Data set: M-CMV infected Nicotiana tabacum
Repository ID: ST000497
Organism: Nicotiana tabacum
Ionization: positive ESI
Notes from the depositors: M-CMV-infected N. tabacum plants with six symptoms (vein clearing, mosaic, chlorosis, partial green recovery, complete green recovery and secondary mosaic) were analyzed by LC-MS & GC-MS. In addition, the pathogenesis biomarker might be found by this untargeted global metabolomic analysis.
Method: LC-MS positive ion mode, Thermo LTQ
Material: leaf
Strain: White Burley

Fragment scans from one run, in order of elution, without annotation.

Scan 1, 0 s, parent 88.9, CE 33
60.8 (15), 88.8 (100)

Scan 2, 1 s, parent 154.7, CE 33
69.0 (1), 80.9 (2), 84.9 (2), 92.8 (2), 94.1 (1), 95.1 (5), 95.9 (1), 96.8 (2), 99.0 (2), 107.9 (5), 109.0 (18), 110.0 (14), 111.0 (3), 111.9 (1), 113.0 (3), 117.0 (1), 118.0 (2), 119.0 (3), 121.8 (7), 122.8 (6), 126.1 (5), 127.0 (6), 135.8 (94), 136.8 (100), 137.9 (8), 155.1 (12)

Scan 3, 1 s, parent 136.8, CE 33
117.9 (2), 118.8 (100), 136.9 (3)

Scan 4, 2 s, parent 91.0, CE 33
60.8 (5), 61.9 (8), 72.9 (6), 90.8 (100)

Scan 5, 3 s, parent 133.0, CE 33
72.9 (54), 73.9 (1), 86.0 (6), 87.0 (22), 88.8 (9), 100.9 (100), 103.9 (2), 104.9 (3), 114.0 (7), 114.9 (9), 115.9 (1), 133.0 (13)

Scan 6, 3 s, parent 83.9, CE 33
83.0 (3), 83.9 (100)

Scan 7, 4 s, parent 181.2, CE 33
132.1 (4), 133.0 (57), 133.9 (100), 135.0 (30), 136.0 (3), 149.0 (2), 152.0 (1), 153.0 (1), 160.8 (3), 162.0 (6), 163.0 (34), 164.0 (5), 181.1 (1)

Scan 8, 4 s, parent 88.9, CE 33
60.9 (13), 88.9 (100)

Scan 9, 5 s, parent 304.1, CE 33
111.1 (2), 199.1 (17), 286.0 (9), 286.8 (100)

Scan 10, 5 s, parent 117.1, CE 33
55.9 (2), 58.9 (2), 60.0 (1), 60.9 (38), 69.0 (2), 70.0 (6), 71.0 (2), 72.0 (5), 73.4 (8), 74.1 (2), 74.9 (2), 83.9 (100), 84.8 (18), 86.8 (1), 87.9 (7), 88.8 (3), 98.0 (9), 99.0 (25), 100.0 (16), 117.0 (62)

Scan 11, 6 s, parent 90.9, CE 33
60.9 (6), 61.9 (7), 62.9 (1), 73.0 (8), 74.1 (1), 90.9 (100)

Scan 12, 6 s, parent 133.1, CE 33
72.8 (55), 74.0 (1), 74.9 (1), 85.9 (5), 86.9 (24), 88.9 (3), 100.9 (100), 103.8 (2), 104.9 (2), 113.9 (6), 115.0 (10), 116.0 (1), 132.9 (13)
